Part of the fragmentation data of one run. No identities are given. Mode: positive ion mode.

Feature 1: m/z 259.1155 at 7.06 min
85.071 <21> 97.129 <21> 100.940 <17> 112.076 <16> 120.081 <17> 143.995 <15> 159.140 <19> 171.981 <20> 175.932 <16> 196.942 <16> 197.906 <16> 215.086 <15> 215.200 <16> 216.941 <18> 230.989 <15> 243.104 <15> 248.951 <17> 259.117 <100>

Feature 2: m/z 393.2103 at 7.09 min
104.057 <5> 132.936 <5> 144.069 <6> 149.027 <12> 155.973 <6> 172.972 <5> 206.839 <5> 229.165 <6> 241.837 <7> 289.161 <6> 293.141 <6> 294.069 <5> 294.106 <5> 327.106 <6> 332.198 <6> 350.009 <6> 391.108 <5> 393.209 <100>

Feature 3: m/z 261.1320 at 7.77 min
58.918 <6> 146.106 <7> 152.045 <6> 176.894 <7> 177.976 <6> 194.977 <7> 205.907 <9> 207.219 <7> 211.100 <7> 214.092 <9> 215.007 <6> 218.009 <6> 222.932 <7> 228.139 <7> 233.935 <6> 242.924 <6> 244.157 <9> 261.130 <100>

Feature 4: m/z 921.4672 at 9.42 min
129.061 <62> 227.058 <68> 278.794 <52> 391.343 <60> 450.242 <51> 453.945 <66> 553.776 <55> 583.960 <64> 682.382 <52> 686.845 <56> 690.888 <47> 706.719 <45> 769.931 <45> 789.984 <100> 799.069 <51> 823.593 <49> 853.196 <51>

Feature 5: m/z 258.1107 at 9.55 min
106.064 <30> 111.844 <23> 143.997 <24> 157.086 <25> 165.090 <31> 165.902 <28> 180.951 <31> 184.906 <23> 213.917 <29> 217.846 <29> 218.897 <29> 219.926 <23> 229.965 <28> 247.174 <25> 258.109 <100>

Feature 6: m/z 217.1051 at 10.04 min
87.007 <10> 99.934 <7> 100.932 <8> 118.087 <7> 124.860 <10> 159.947 <9> 174.123 <10> 176.883 <10> 189.834 <8> 190.938 <9> 193.092 <8> 215.088 <9> 217.103 <100>

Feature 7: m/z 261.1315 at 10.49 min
45.014 <5> 102.009 <5> 106.894 <6> 129.074 <5> 131.088 <5> 136.954 <5> 150.052 <6> 163.038 <5> 219.935 <7> 236.944 <5> 261.131 <100>

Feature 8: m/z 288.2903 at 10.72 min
106.088 <13> 111.087 <2> 113.057 <3> 136.898 <2> 161.161 <2> 180.933 <2> 202.803 <3> 234.981 <2> 245.862 <2> 264.930 <3> 268.189 <2> 270.266 <2> 271.288 <3> 271.849 <2> 275.914 <3> 283.962 <2> 286.258 <2> 288.289 <100>

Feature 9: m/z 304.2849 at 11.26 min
125.043 <2> 147.131 <2> 177.006 <2> 209.870 <2> 226.774 <2> 235.885 <3> 247.159 <2> 255.906 <2> 256.263 <13> 257.266 <3> 258.302 <2> 263.846 <2> 282.007 <2> 285.955 <2> 291.681 <2> 302.266 <2> 302.737 <2> 304.284 <100>

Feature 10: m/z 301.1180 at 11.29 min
103.113 <47> 109.062 <38> 118.086 <32> 127.160 <48> 129.104 <36> 151.151 <38> 207.206 <33> 215.980 <33> 222.953 <32> 237.898 <33> 238.952 <44> 255.005 <35> 256.262 <100> 266.072 <36> 286.275 <44> 298.203 <35> 298.812 <40> 301.114 <35>

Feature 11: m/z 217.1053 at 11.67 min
122.059 <9> 128.945 <5> 140.999 <5> 144.817 <6> 146.964 <7> 148.037 <6> 151.009 <5> 158.959 <5> 175.096 <5> 183.908 <5> 185.914 <6> 192.945 <5> 194.086 <6> 198.997 <7> 200.933 <5> 217.104 <100>

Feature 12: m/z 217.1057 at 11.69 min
48.028 <6> 88.015 <7> 139.114 <10> 158.959 <5> 166.834 <8> 170.200 <6> 174.993 <7> 181.914 <9> 197.154 <6> 201.165 <7> 202.791 <6> 217.104 <100>

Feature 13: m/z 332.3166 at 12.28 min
122.078 <7> 127.863 <8> 163.094 <6> 216.015 <7> 225.187 <7> 248.904 <9> 250.011 <10> 284.293 <20> 285.292 <8> 285.850 <8> 304.796 <9> 308.875 <7> 311.192 <7> 314.268 <7> 329.742 <8> 329.992 <6> 330.400 <9> 332.314 <100>

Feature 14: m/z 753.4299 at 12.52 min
116.091 <10> 158.980 <9> 198.124 <12> 218.942 <9> 226.121 <30> 299.166 <9> 319.167 <9> 398.283 <11> 438.204 <9> 470.747 <10> 512.396 <9> 531.303 <9> 637.340 <12> 657.885 <10> 700.739 <11> 703.930 <9> 744.912 <10> 753.435 <100>

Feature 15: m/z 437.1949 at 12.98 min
125.127 <3> 129.912 <4> 192.923 <4> 216.071 <3> 219.130 <4> 221.247 <4> 227.067 <3> 234.853 <3> 244.811 <3> 252.279 <3> 253.824 <4> 256.867 <4> 268.263 <4> 298.938 <4> 299.258 <79> 300.257 <6> 421.367 <4> 437.193 <100>

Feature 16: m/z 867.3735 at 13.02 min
437.191 <5> 452.040 <4> 453.167 <100> 454.170 <28> 455.168 <15> 456.172 <6>

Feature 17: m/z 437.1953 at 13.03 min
137.132 <2> 143.158 <2> 147.116 <2> 181.015 <2> 210.900 <2> 227.085 <2> 265.251 <2> 299.257 <34> 300.034 <2> 300.253 <4> 301.112 <2> 303.114 <3> 387.158 <2> 390.187 <2> 421.362 <2> 422.313 <2> 424.316 <2> 437.192 <100>

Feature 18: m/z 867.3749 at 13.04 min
122.907 <5> 296.956 <7> 332.847 <5> 404.416 <6> 410.370 <5> 418.176 <5> 450.952 <5> 453.165 <100> 454.174 <36> 455.166 <35> 534.942 <6> 730.908 <5> 756.761 <5> 769.699 <5> 772.739 <5> 776.734 <5> 787.594 <5> 789.175 <5>

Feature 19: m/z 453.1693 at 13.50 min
119.036 <5> 149.952 <4> 239.164 <4> 242.066 <4> 243.843 <4> 253.133 <5> 262.877 <4> 283.047 <4> 310.069 <5> 313.239 <4> 323.228 <4> 379.865 <4> 385.183 <4> 393.879 <5> 435.367 <4> 450.327 <5> 451.269 <4> 453.167 <100>

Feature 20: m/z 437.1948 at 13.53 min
98.986 <5> 102.863 <5> 151.038 <5> 153.051 <4> 187.094 <4> 328.078 <4> 339.281 <4> 351.057 <4> 367.889 <5> 368.332 <6> 392.909 <4> 415.426 <5> 420.206 <5> 420.239 <4> 421.369 <15> 422.361 <6> 435.313 <4> 437.193 <100>

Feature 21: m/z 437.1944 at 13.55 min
137.133 <8> 152.053 <10> 205.187 <10> 266.172 <11> 297.299 <8> 303.110 <8> 321.036 <10> 328.911 <8> 353.286 <9> 367.198 <8> 377.959 <9> 383.322 <9> 395.093 <8> 395.405 <8> 401.260 <7> 422.358 <11> 435.258 <12> 437.193 <100>

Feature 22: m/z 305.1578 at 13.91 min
53.016 <6> 135.118 <6> 149.018 <5> 190.235 <5> 198.913 <7> 203.864 <5> 208.865 <5> 234.045 <6> 263.911 <6> 271.082 <5> 281.876 <5> 282.873 <5> 301.197 <7> 303.138 <12> 305.156 <100>

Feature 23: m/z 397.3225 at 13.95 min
142.071 <10> 144.033 <10> 173.074 <8> 247.922 <7> 272.913 <8> 296.293 <13> 300.120 <11> 301.148 <10> 311.209 <10> 317.207 <9> 318.296 <7> 329.238 <17> 347.207 <9> 349.190 <8> 354.170 <11> 371.947 <8> 377.348 <8> 397.323 <100>

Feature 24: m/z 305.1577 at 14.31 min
76.977 <8> 83.102 <5> 98.107 <7> 164.120 <7> 167.107 <8> 179.879 <7> 205.964 <5> 214.086 <5> 222.864 <6> 240.783 <5> 245.887 <7> 256.874 <7> 265.971 <8> 303.146 <7> 303.183 <5> 305.157 <100>

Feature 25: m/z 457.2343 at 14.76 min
86.026 <6> 119.086 <11> 161.130 <7> 164.921 <7> 176.987 <8> 295.986 <7> 337.273 <13> 359.253 <11> 360.257 <9> 369.333 <8> 371.026 <7> 389.279 <7> 419.777 <8> 438.182 <8> 439.216 <12> 455.209 <7> 455.316 <10> 457.233 <100>

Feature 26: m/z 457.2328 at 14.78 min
109.101 <4> 120.964 <6> 243.806 <7> 288.904 <4> 337.178 <4> 337.276 <13> 337.323 <5> 346.281 <4> 359.259 <9> 423.296 <5> 431.980 <5> 433.255 <8> 437.962 <4> 454.934 <5> 455.195 <4> 455.313 <7> 455.461 <4> 457.230 <100>

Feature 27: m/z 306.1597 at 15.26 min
131.138 <30> 149.025 <42> 189.121 <32> 191.023 <33> 206.910 <31> 225.277 <28> 228.981 <33> 239.157 <37> 263.157 <36> 291.259 <46> 297.265 <28> 304.146 <58> 306.161 <100>

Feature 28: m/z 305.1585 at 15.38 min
93.023 <4> 120.944 <3> 149.023 <16> 163.144 <4> 168.034 <4> 180.012 <5> 206.944 <3> 209.866 <3> 220.109 <4> 223.976 <3> 227.904 <3> 240.908 <3> 289.204 <3> 302.358 <3> 305.156 <100>

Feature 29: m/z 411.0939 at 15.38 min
150.132 <6> 181.122 <6> 251.192 <6> 267.312 <6> 272.144 <6> 299.816 <7> 301.141 <5> 350.862 <6> 377.885 <7> 408.231 <6> 409.277 <7> 411.090 <100>

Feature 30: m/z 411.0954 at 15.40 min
157.083 <7> 202.241 <5> 228.933 <6> 234.178 <5> 235.096 <7> 251.766 <6> 301.144 <7> 311.904 <5> 328.214 <7> 343.224 <7> 353.270 <8> 354.390 <6> 385.252 <5> 386.170 <5> 390.811 <6> 407.050 <5> 408.742 <6> 411.092 <100>

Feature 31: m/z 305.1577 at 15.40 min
88.020 <4> 127.944 <5> 149.022 <16> 162.916 <3> 167.034 <3> 189.825 <4> 217.001 <4> 231.754 <4> 243.886 <4> 245.075 <3> 265.321 <3> 265.915 <4> 270.122 <3> 292.183 <3> 305.156 <100>

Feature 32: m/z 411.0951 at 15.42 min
122.063 <8> 155.005 <6> 171.121 <7> 207.916 <6> 278.183 <6> 286.736 <7> 290.262 <5> 342.915 <6> 343.147 <5> 351.168 <6> 371.174 <8> 371.882 <6> 388.271 <6> 409.196 <5> 409.310 <5> 411.091 <100>

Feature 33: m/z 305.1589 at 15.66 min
129.015 <2> 133.871 <2> 140.819 <2> 149.023 <10> 197.229 <2> 205.073 <2> 208.140 <2> 211.050 <2> 220.000 <2> 246.886 <2> 257.036 <2> 278.714 <2> 279.233 <3> 285.229 <2> 293.768 <2> 295.873 <2> 302.918 <2> 305.157 <100>

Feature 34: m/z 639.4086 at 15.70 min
138.095 <5> 213.117 <4> 220.946 <4> 271.845 <4> 288.927 <5> 326.903 <4> 375.201 <4> 381.317 <4> 443.761 <5> 501.202 <4> 504.901 <4> 507.503 <4> 510.601 <4> 556.359 <4> 563.178 <4> 569.183 <5> 637.176 <6> 639.404 <100>

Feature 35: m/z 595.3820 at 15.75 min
169.094 <9> 181.187 <6> 235.234 <7> 255.157 <8> 305.099 <7> 312.890 <6> 337.105 <6> 454.756 <6> 467.772 <7> 477.803 <7> 499.297 <7> 509.254 <8> 551.297 <7> 567.784 <6> 575.183 <6> 593.374 <9> 593.722 <9> 595.382 <100>

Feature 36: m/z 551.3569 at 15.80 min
107.048 <5> 209.100 <4> 303.141 <5> 307.261 <4> 331.171 <4> 337.169 <5> 409.371 <4> 465.229 <4> 466.242 <7> 473.163 <4> 484.005 <5> 502.196 <5> 519.342 <4> 526.990 <4> 528.005 <5> 540.647 <5> 547.397 <5> 551.355 <100>

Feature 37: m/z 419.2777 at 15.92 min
144.911 <5> 149.025 <7> 155.012 <6> 157.158 <6> 203.174 <7> 226.821 <7> 245.855 <6> 249.979 <6> 255.997 <6> 263.235 <8> 293.135 <15> 325.395 <7> 333.167 <6> 341.034 <6> 357.214 <5> 367.138 <7> 395.114 <6> 419.275 <100>

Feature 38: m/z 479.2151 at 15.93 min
84.882 <9> 124.938 <21> 125.079 <11> 125.104 <15> 142.946 <22> 153.041 <12> 165.149 <11> 198.975 <9> 225.145 <16> 227.147 <9> 263.112 <9> 321.324 <13> 422.825 <14> 445.210 <9> 461.428 <51> 462.426 <43> 463.447 <14> 479.215 <100>

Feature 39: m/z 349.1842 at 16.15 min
119.015 <5> 140.003 <4> 154.072 <4> 165.112 <8> 192.095 <4> 194.117 <4> 194.144 <5> 213.879 <5> 227.856 <4> 262.947 <4> 264.836 <4> 279.163 <4> 332.142 <5> 335.047 <4> 335.798 <4> 349.183 <100>

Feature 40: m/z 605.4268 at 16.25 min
173.080 <20> 227.085 <6> 232.892 <6> 311.304 <6> 321.047 <7> 338.961 <6> 341.203 <6> 501.224 <6> 502.218 <6> 512.781 <6> 519.038 <6> 558.513 <6> 563.193 <6> 565.142 <7> 585.482 <8> 603.431 <11> 603.769 <7> 605.424 <100>

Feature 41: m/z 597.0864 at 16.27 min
283.040 <5> 312.298 <4> 315.207 <5> 405.013 <4> 417.220 <4> 419.190 <4> 422.841 <4> 457.314 <5> 479.217 <5> 491.821 <5> 528.201 <6> 548.091 <5> 555.679 <5> 570.518 <4> 570.818 <4> 576.782 <5> 577.102 <6> 597.082 <100>

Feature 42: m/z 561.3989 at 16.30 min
164.929 <5> 218.891 <6> 221.164 <5> 233.898 <5> 250.858 <5> 253.095 <6> 278.179 <7> 380.874 <5> 392.316 <5> 411.693 <6> 418.799 <5> 430.901 <5> 504.436 <5> 554.779 <5> 556.026 <5> 559.382 <5> 559.524 <6> 561.393 <100>

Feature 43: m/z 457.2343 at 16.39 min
87.886 <3> 109.101 <7> 119.088 <3> 120.968 <8> 121.977 <3> 173.074 <4> 194.999 <6> 311.223 <3> 320.854 <4> 337.274 <24> 338.277 <4> 359.250 <13> 360.260 <7> 383.181 <3> 437.420 <4> 454.280 <3> 455.313 <12> 457.233 <100>

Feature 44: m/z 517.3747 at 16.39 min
156.072 <5> 158.960 <6> 184.884 <6> 220.954 <5> 239.130 <5> 253.047 <7> 265.763 <4> 283.204 <6> 359.218 <4> 386.379 <4> 415.275 <5> 469.320 <5> 470.988 <7> 475.925 <7> 493.217 <5> 515.351 <4> 515.389 <4> 517.369 <100>

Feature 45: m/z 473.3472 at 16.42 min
176.796 <7> 250.064 <8> 265.964 <6> 323.165 <7> 324.368 <11> 369.176 <6> 371.171 <8> 471.121 <7> 471.290 <8> 471.355 <10> 473.343 <100>

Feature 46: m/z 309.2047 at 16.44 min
71.094 <3> 108.147 <3> 149.020 <3> 162.990 <4> 167.086 <3> 191.954 <4> 221.152 <4> 226.947 <4> 236.897 <3> 249.184 <3> 263.164 <3> 268.290 <3> 284.300 <3> 294.277 <4> 306.240 <3> 307.157 <8> 307.228 <3> 309.203 <100>

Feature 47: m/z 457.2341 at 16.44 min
97.062 <6> 102.069 <6> 118.878 <6> 120.967 <7> 124.083 <6> 303.841 <7> 316.268 <6> 318.172 <6> 337.272 <57> 337.308 <10> 338.299 <8> 359.251 <17> 385.397 <7> 437.150 <6> 453.860 <8> 455.250 <6> 455.311 <11> 457.232 <100>

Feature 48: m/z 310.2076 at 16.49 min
86.906 <30> 111.035 <28> 122.024 <32> 127.877 <28> 168.995 <29> 169.879 <23> 178.199 <31> 201.942 <24> 239.099 <29> 243.878 <25> 243.928 <26> 284.301 <27> 284.795 <29> 298.760 <32> 307.370 <33> 307.733 <26> 308.673 <27> 310.205 <100>

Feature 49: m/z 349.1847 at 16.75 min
94.097 <7> 132.965 <6> 133.099 <6> 262.032 <6> 275.035 <5> 283.892 <6> 325.919 <6> 330.249 <6> 331.230 <6> 335.729 <6> 347.245 <6> 349.184 <100>

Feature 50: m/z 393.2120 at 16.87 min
148.043 <10> 149.021 <9> 150.025 <9> 158.964 <10> 180.034 <8> 201.164 <10> 207.156 <10> 240.066 <7> 262.178 <10> 307.094 <12> 329.088 <7> 331.171 <9> 346.247 <7> 390.265 <9> 391.202 <6> 391.262 <8> 393.206 <100>

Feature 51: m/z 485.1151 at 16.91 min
105.070 <3> 155.096 <2> 188.102 <3> 297.073 <2> 389.805 <3> 411.286 <2> 434.428 <2> 435.912 <2> 452.284 <3> 454.777 <3> 463.652 <2> 479.217 <5> 481.503 <3> 482.146 <2> 482.295 <3> 482.806 <5> 483.290 <6> 485.113 <100>

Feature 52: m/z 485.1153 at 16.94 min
99.064 <3> 252.763 <3> 358.988 <4> 364.374 <3> 386.410 <3> 391.096 <3> 391.702 <3> 394.117 <3> 402.254 <3> 424.439 <4> 452.911 <3> 465.965 <3> 468.133 <3> 481.797 <4> 482.298 <6> 482.795 <3> 483.305 <6> 485.113 <100>

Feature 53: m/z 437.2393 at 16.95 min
123.102 <9> 128.039 <9> 147.114 <9> 155.129 <9> 173.020 <10> 207.168 <11> 263.235 <16> 264.238 <18> 280.225 <10> 301.290 <12> 319.263 <10> 337.274 <100> 338.274 <35> 339.351 <11> 357.360 <26> 358.361 <10> 435.304 <12> 437.236 <31>

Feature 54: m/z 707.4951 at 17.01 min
226.944 <8> 265.954 <9> 270.992 <8> 300.150 <8> 308.896 <7> 324.902 <7> 337.280 <8> 371.152 <9> 400.830 <7> 433.238 <9> 501.410 <8> 531.352 <9> 564.515 <8> 571.022 <9> 613.785 <7> 637.166 <11> 694.486 <9> 707.491 <100>

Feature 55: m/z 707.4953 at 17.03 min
226.970 <12> 260.176 <8> 306.961 <10> 321.150 <10> 322.235 <11> 329.244 <10> 334.152 <11> 356.293 <11> 358.162 <10> 420.883 <10> 422.886 <12> 457.203 <10> 591.599 <9> 641.725 <9> 647.962 <9> 659.151 <10> 705.176 <8> 707.485 <100>

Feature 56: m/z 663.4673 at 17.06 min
109.101 <8> 155.143 <6> 173.077 <6> 186.886 <7> 226.953 <10> 228.978 <5> 265.961 <6> 309.312 <6> 359.300 <6> 374.303 <8> 397.327 <5> 423.193 <5> 490.591 <5> 525.830 <5> 660.478 <7> 663.463 <100>

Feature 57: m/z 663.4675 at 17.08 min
153.169 <8> 221.155 <6> 232.992 <5> 250.943 <8> 258.932 <5> 284.257 <5> 359.191 <8> 374.318 <8> 392.793 <6> 421.230 <6> 454.140 <5> 456.829 <6> 521.102 <7> 544.708 <6> 580.670 <5> 600.461 <5> 661.437 <5> 663.463 <100>

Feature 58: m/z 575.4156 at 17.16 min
158.967 <9> 173.079 <15> 274.177 <6> 330.118 <7> 389.263 <7> 444.328 <6> 457.352 <6> 459.351 <8> 484.145 <7> 529.139 <6> 537.006 <7> 548.501 <8> 550.418 <6> 555.454 <6> 561.597 <10> 566.888 <7> 573.490 <7> 575.409 <100>

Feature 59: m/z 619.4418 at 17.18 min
211.204 <6> 264.940 <5> 265.961 <4> 317.282 <4> 373.307 <4> 378.095 <5> 481.382 <4> 510.783 <4> 550.228 <4> 570.180 <4> 579.386 <6> 595.265 <4> 615.262 <4> 617.594 <5> 619.440 <100>

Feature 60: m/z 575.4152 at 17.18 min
151.967 <3> 271.275 <3> 300.966 <4> 329.851 <4> 393.208 <4> 415.219 <4> 415.939 <4> 422.698 <3> 441.367 <3> 449.382 <3> 494.943 <4> 515.417 <3> 525.602 <3> 527.251 <3> 573.342 <5> 573.375 <6> 573.409 <4> 575.410 <100>

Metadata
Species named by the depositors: Microbial and fungal isolates from lichen
MS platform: maXis
Study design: Microbial isolates (bacteria, fungi, cyanobacteria) were cultured from a Peltigera hymenina lichen on different agar media and extracted for LC-MS/MS. The data were co-networked with lichen scrape spectra to assign molecules to producer microbes.
Material: agar culture extract
Project: Lichen isolates
